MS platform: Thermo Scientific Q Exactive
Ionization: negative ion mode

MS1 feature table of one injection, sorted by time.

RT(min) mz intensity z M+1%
2.53 417.642 7.9e5 - -
2.53 723.596 7.6e5 - -
2.53 423.239 5.0e5 - -
2.53 499.293 1.6e6 - -
2.53 501.270 1.3e6 - -
2.53 353.198 1.2e6 - -
2.53 372.248 1.2e6 - -
2.53 339.200 1.0e6 - -
2.53 265.148 1.0e6 - -
2.53 411.275 9.6e5 - -
2.53 511.305 9.1e5 - -
2.53 441.176 8.8e5 - -
2.53 336.160 8.6e5 - -
2.53 387.275 8.1e5 - -
2.53 369.120 7.1e5 - -
2.53 100.737 6.1e5 - -
2.53 573.292 5.8e5 - -
2.54 339.182 1.6e6 - -
2.54 301.093 1.5e6 - -
2.54 497.277 1.4e6 - -
2.54 415.307 1.3e6 - -
2.54 418.051 1.2e6 - -
2.54 585.510 1.1e6 - -
2.54 519.282 1.1e6 - -
2.54 487.401 1.1e6 - -
2.54 383.136 9.6e5 - -
2.54 231.051 8.9e5 - -
2.54 136.991 7.9e5 - -
2.54 339.109 7.5e5 - -
2.54 372.276 7.4e5 - -
2.54 217.072 7.1e5 - -
2.54 211.061 6.3e5 - -
2.54 439.197 5.4e5 - -
2.54 341.125 1.5e6 - -
2.54 413.255 1.4e6 - -
2.54 189.004 1.3e6 - -
2.54 425.219 9.1e5 - -
2.54 126.905 8.6e5 - -
2.54 344.180 8.5e5 - -
2.54 513.307 8.2e5 - -
2.54 431.264 8.1e5 - -
2.54 333.092 8.0e5 - -
2.54 323.114 7.8e5 - -
2.54 257.240 7.1e5 - -
2.54 453.249 6.8e5 - -
2.55 429.286 1.6e6 - -
2.55 415.271 1.4e6 - -
2.55 669.164 1.3e6 - -
2.55 455.266 1.3e6 - -
2.55 469.209 1.2e6 - -
2.55 117.019 1.2e6 - -
2.55 246.992 1.1e6 - -
2.55 345.119 1.1e6 - -
2.55 499.255 1.1e6 - -
2.55 501.308 9.7e5 - -
2.55 515.250 9.2e5 - -
2.55 388.702 8.7e5 - -
2.55 547.276 8.7e5 - -
2.55 351.145 7.7e5 - -
2.55 459.187 7.6e5 - -
2.55 525.343 5.4e5 - -
2.55 477.235 1.3e6 - -
2.55 469.280 1.0e6 - -
2.55 445.281 9.6e5 - -
2.55 395.172 9.0e5 - -
2.55 425.182 8.6e5 - -
2.55 267.160 8.3e5 - -
2.55 557.333 6.6e5 - -
2.55 401.146 6.1e5 - -
2.56 455.230 1.3e6 - -
2.56 411.312 1.1e6 - -
2.56 277.108 7.9e5 - -
2.56 229.072 1.4e6 - -
2.56 368.247 1.4e6 - -
2.56 517.266 1.3e6 - -
2.56 429.195 1.3e6 - -
2.56 367.212 1.1e6 - -
2.56 499.219 9.0e5 - -
2.56 115.921 8.6e5 - -
2.56 515.322 8.3e5 - -
2.56 511.255 7.7e5 - -
2.56 513.233 6.2e5 - -
2.56 389.876 5.9e5 - -
2.57 471.260 1.5e6 - -
2.57 429.249 1.5e6 - -
2.57 457.209 1.4e6 - -
2.57 311.187 1.3e6 - -
2.57 245.067 1.3e6 - -
2.57 367.177 1.1e6 - -
2.57 483.224 1.1e6 - -
2.57 243.197 1.0e6 - -
2.57 467.229 6.5e5 - -
2.57 123.045 1.2e6 - -
2.57 337.166 1.1e6 - -
2.57 313.094 1.1e6 - -
2.57 571.458 1.0e6 - -
2.57 497.312 9.9e5 - -
2.57 517.302 9.2e5 - -
2.57 337.130 8.2e5 - -
2.57 439.197 7.6e5 - -
2.57 342.200 6.8e5 - -
2.57 325.239 5.9e5 - -
2.57 503.212 5.6e5 - -
2.58 191.108 1.4e6 - -
2.58 529.266 1.1e6 - -
2.58 503.287 8.7e5 - -
2.58 427.162 8.0e5 - -
2.58 381.157 7.1e5 - -
2.58 459.188 6.8e5 - -
2.58 543.281 6.5e5 - -
2.58 353.162 1.5e6 - -
2.58 441.213 1.5e6 - -
2.58 531.282 1.2e6 - -
2.58 284.122 1.1e6 - -
2.58 367.140 1.1e6 - -
2.58 413.197 9.5e5 - -
2.58 227.202 9.4e5 - -
2.58 400.205 7.9e5 - -
2.58 453.213 7.4e5 - -
2.58 527.286 6.6e5 - -
2.58 333.156 5.5e5 - -
2.59 429.177 1.3e6 - -
2.59 411.166 8.9e5 - -
2.59 353.125 8.7e5 - -
2.60 333.229 1.4e6 - -
2.60 193.087 6.2e5 - -
2.60 397.151 7.8e5 - -
2.60 529.302 7.2e5 - -
2.60 374.156 6.4e5 - -
2.61 427.233 1.5e6 - -
2.61 487.255 1.4e6 - -
2.61 485.239 1.3e6 - -
2.61 416.238 1.2e6 - -
2.61 434.320 1.1e6 - -
2.61 487.291 8.2e5 - -
2.61 342.273 7.8e5 - -
2.61 137.097 7.4e5 - -
2.61 403.270 1.5e6 - -
2.61 489.271 1.4e6 - -
2.61 390.543 1.4e6 - -
2.61 487.219 1.1e6 - -
2.61 501.235 1.0e6 - -
2.61 386.192 7.3e5 - -
2.61 533.297 6.2e5 - -
2.61 256.091 6.2e5 - -
2.61 372.212 6.0e5 - -
2.61 459.296 5.0e5 - -
2.61 343.103 5.0e5 - -
2.61 165.092 4.8e5 - -
2.62 489.235 1.5e6 - -
2.62 363.204 1.2e6 - -
2.62 357.119 1.1e6 - -
2.62 289.093 1.1e6 - -
2.62 295.155 1.0e6 - -
2.62 280.237 7.6e5 - -
2.62 545.297 6.9e5 - -
2.62 417.649 6.5e5 - -
2.62 87.045 6.3e5 - -
2.62 505.229 6.0e5 - -
2.62 436.182 5.8e5 - -
2.62 371.135 1.5e6 - -
2.62 358.196 1.4e6 - -
2.62 445.199 1.4e6 - -
2.62 401.255 1.2e6 - -
2.62 415.162 1.1e6 - -
2.62 488.246 9.4e5 - -
2.62 265.108 8.3e5 - -
2.62 223.134 6.1e5 - -
2.62 260.122 6.1e5 - -
2.62 559.276 6.0e5 - -
2.63 389.002 1.6e6 - -
2.63 163.077 1.5e6 - -
2.63 311.114 1.5e6 - -
2.63 358.159 1.1e6 - -
2.63 323.151 1.1e6 - -
2.63 125.097 1.1e6 - -
2.63 461.276 1.1e6 - -
2.63 233.103 1.0e6 - -
2.63 149.061 1.0e6 - -
2.63 347.135 9.7e5 - -
2.63 346.160 9.5e5 - -
2.63 447.187 9.1e5 - -
2.63 455.193 8.8e5 - -
2.63 478.227 8.5e5 - -
2.63 373.046 7.0e5 - -
2.63 545.261 6.2e5 - -
2.63 405.250 5.6e5 - -
2.63 347.208 1.5e6 - -
2.63 151.076 1.5e6 - -
2.63 237.077 9.1e5 - -
2.63 288.154 8.8e5 - -
2.63 101.024 7.9e5 - -
2.63 85.029 7.2e5 - -
2.63 274.102 7.0e5 - -
2.63 420.232 5.9e5 - -
2.63 474.242 5.6e5 - -
2.64 435.224 1.2e6 - -
2.64 309.135 1.1e6 - -
2.64 403.161 9.4e5 - -
2.64 244.127 8.6e5 - -
2.64 223.098 7.2e5 - -
2.64 416.998 4.8e5 - -
2.64 373.224 1.5e6 - -
2.64 443.193 1.4e6 - -
2.64 331.213 1.2e6 - -
2.64 383.280 9.0e5 - -
2.64 211.061 7.2e5 - -
2.64 282.252 6.8e5 - -
2.64 473.203 6.4e5 - -
2.64 290.133 6.1e5 - -
2.64 531.318 5.5e5 - -
2.65 491.250 1.5e6 - -
2.65 473.275 1.4e6 - -
2.65 153.056 1.3e6 - -
2.65 135.045 1.1e6 - -
2.65 503.251 9.2e5 - -
2.65 181.087 7.9e5 - -
2.65 286.138 6.9e5 - -
2.65 445.174 6.2e5 - -
2.65 231.124 5.2e5 - -
2.65 215.165 1.6e6 - -
2.65 477.271 1.1e6 - -
2.65 359.245 1.0e6 - -
2.65 333.193 9.9e5 - -
2.65 109.066 8.4e5 - -
2.65 235.098 8.2e5 - -
2.65 173.082 8.0e5 - -
2.65 401.146 7.4e5 - -
2.65 111.082 6.4e5 - -
2.65 681.378 6.3e5 - -
2.65 135.082 6.1e5 - -
2.65 332.180 5.7e5 - -
2.65 256.127 5.5e5 - -
2.65 493.266 4.8e5 - -
2.66 491.359 1.5e6 - -
2.66 195.066 1.4e6 - -
2.66 419.194 1.2e6 - -
2.66 167.071 1.2e6 - -
2.66 361.224 1.1e6 - -
2.66 461.250 1.1e6 2 78
2.66 183.103 1.0e6 - -
2.66 113.025 9.5e5 - -
2.66 141.056 9.0e5 - -
2.66 197.118 8.9e5 - -
2.66 131.071 8.6e5 - -
2.66 209.082 8.4e5 - -
2.66 194.906 5.7e5 - -
2.66 209.118 8.4e5 - -
2.66 258.143 8.3e5 - -
2.67 183.066 1.5e6 - -
2.67 479.375 1.0e6 - -
2.67 391.162 9.8e5 - -
2.67 362.191 8.2e5 - -
2.67 123.082 7.4e5 - -
2.67 378.141 6.7e5 - -
2.67 402.186 6.4e5 - -
2.67 203.056 6.3e5 - -
2.67 138.020 5.1e5 - -
2.67 199.061 1.5e6 - -
2.67 349.151 1.2e6 - -
2.67 141.092 1.1e6 - -
2.67 389.147 1.0e6 - -
2.67 405.287 5.9e5 - -
2.67 390.051 5.0e5 - -
2.67 516.292 4.5e5 - -
2.68 885.550 1.2e6 - -
2.68 95.050 7.6e5 - -
2.68 217.108 6.7e5 - -
2.68 143.035 5.8e5 - -
2.68 137.061 1.1e6 - -
2.68 203.093 9.7e5 - -
2.68 857.519 8.1e5 - -
2.68 145.014 5.3e5 - -
2.68 391.198 5.0e5 - -
2.68 189.041 4.7e5 - -
2.68 320.099 4.5e5 - -
2.69 217.072 1.5e6 - -
2.69 115.040 1.5e6 - -
2.69 171.066 1.5e6 - -
2.69 187.061 1.2e6 - -
2.69 245.140 9.5e5 - -
2.69 97.030 8.3e5 - -
2.69 151.040 7.7e5 - -
2.69 155.108 7.6e5 - -
2.69 433.245 7.5e5 - -
2.69 121.066 7.2e5 - -
2.69 291.145 5.7e5 - -
2.69 355.250 5.3e5 - -
2.70 136.892 1.5e6 - -
2.70 377.183 1.4e6 - -
2.70 261.098 1.2e6 - -
2.70 139.040 9.4e5 - -
2.70 299.027 7.9e5 - -
2.70 317.197 7.9e5 - -
2.70 305.125 7.3e5 - -
2.70 157.087 7.3e5 - -
2.70 195.103 1.3e6 - -
2.70 247.119 1.2e6 - -
2.70 127.077 1.1e6 - -
2.70 307.140 8.9e5 - -
2.70 275.150 7.1e5 - -
2.70 146.025 5.9e5 - -
2.71 261.135 1.3e6 - -
2.71 291.065 7.4e5 - -
2.71 319.177 6.8e5 - -
2.71 321.075 6.2e5 - -
2.71 187.134 5.1e5 - -
2.71 289.085 1.4e6 - -
2.71 263.070 9.3e5 - -
2.71 423.143 7.5e5 - -
2.71 405.132 7.2e5 - -
2.71 419.148 6.6e5 - -
2.71 391.117 6.0e5 - -
2.71 463.210 5.5e5 - -
2.71 263.106 5.3e5 - -
2.71 383.148 4.8e5 - -
2.71 291.083 4.3e5 - -
2.71 277.122 4.2e5 - -
2.72 277.085 1.6e6 - -
2.72 421.164 1.6e6 - -
2.72 293.117 1.4e6 - -
2.72 395.184 1.4e6 - -
2.72 305.080 1.3e6 - -
2.72 451.211 1.3e6 - -
2.72 391.152 1.3e6 - -
2.72 259.155 1.2e6 - -
2.72 395.148 1.2e6 - -
2.72 377.137 1.2e6 - -
2.72 351.158 1.2e6 - -
2.72 411.180 1.2e6 - -
2.72 467.206 1.1e6 - -
2.72 305.117 1.1e6 - -
2.72 363.158 1.1e6 - -
2.72 333.112 1.1e6 - -
2.72 321.148 1.1e6 - -
2.72 281.116 1.1e6 - -
2.72 265.085 1.0e6 - -
2.72 337.216 1.0e6 - -
2.72 367.117 1.0e6 - -
2.72 626.347 1.0e6 - -
2.72 465.190 1.0e6 - -
2.72 439.284 1.0e6 - -
2.72 435.179 9.9e5 - -
2.72 449.195 9.7e5 - -
2.72 297.111 9.4e5 - -
2.72 347.127 9.3e5 - -
2.72 319.096 9.3e5 - -
2.72 397.164 9.1e5 - -
2.72 377.173 8.8e5 - -
2.72 425.159 8.7e5 - -
2.72 335.164 8.4e5 - -
2.72 437.195 8.1e5 - -
2.72 439.211 8.0e5 - -
2.72 405.168 7.9e5 - -
2.72 465.226 7.7e5 - -
2.72 381.169 7.7e5 - -
2.72 395.166 7.5e5 - -
2.72 479.206 7.4e5 - -
2.72 451.175 7.2e5 - -
2.72 453.227 7.1e5 - -
2.72 323.163 6.8e5 - -
2.72 303.101 6.7e5 - -
2.72 509.253 6.7e5 - -
2.72 366.141 6.5e5 - -
2.72 375.121 6.5e5 - -
2.72 337.123 6.4e5 - -
2.72 323.108 6.3e5 - -
2.72 409.200 6.1e5 - -
2.72 463.175 5.9e5 - -
2.72 453.190 5.9e5 - -
2.72 311.091 5.6e5 - -
2.72 379.189 5.5e5 - -
2.72 337.179 5.1e5 - -
2.72 347.091 5.1e5 - -
2.72 265.122 5.1e5 - -
2.72 339.103 5.0e5 - -
2.72 439.175 4.9e5 - -
2.72 275.070 4.9e5 - -
2.72 279.082 4.9e5 - -
2.72 369.132 4.8e5 - -
2.72 279.137 4.8e5 - -
2.72 507.236 4.6e5 - -
2.72 523.232 4.6e5 - -
2.72 425.177 4.6e5 - -
2.72 449.159 4.4e5 - -
2.72 249.054 4.2e5 - -
2.72 379.153 1.5e6 - -
2.72 251.070 1.4e6 - -
2.72 159.066 1.2e6 - -
2.72 335.091 9.9e5 - -
2.72 339.122 9.7e5 - -
2.72 355.153 9.2e5 - -
2.72 367.134 9.2e5 - -
2.72 279.065 8.3e5 - -
2.72 437.159 8.1e5 - -
2.72 339.159 7.6e5 - -
2.72 281.097 6.8e5 - -
2.72 325.143 6.6e5 - -
2.72 410.201 6.1e5 - -
2.72 283.096 5.5e5 - -
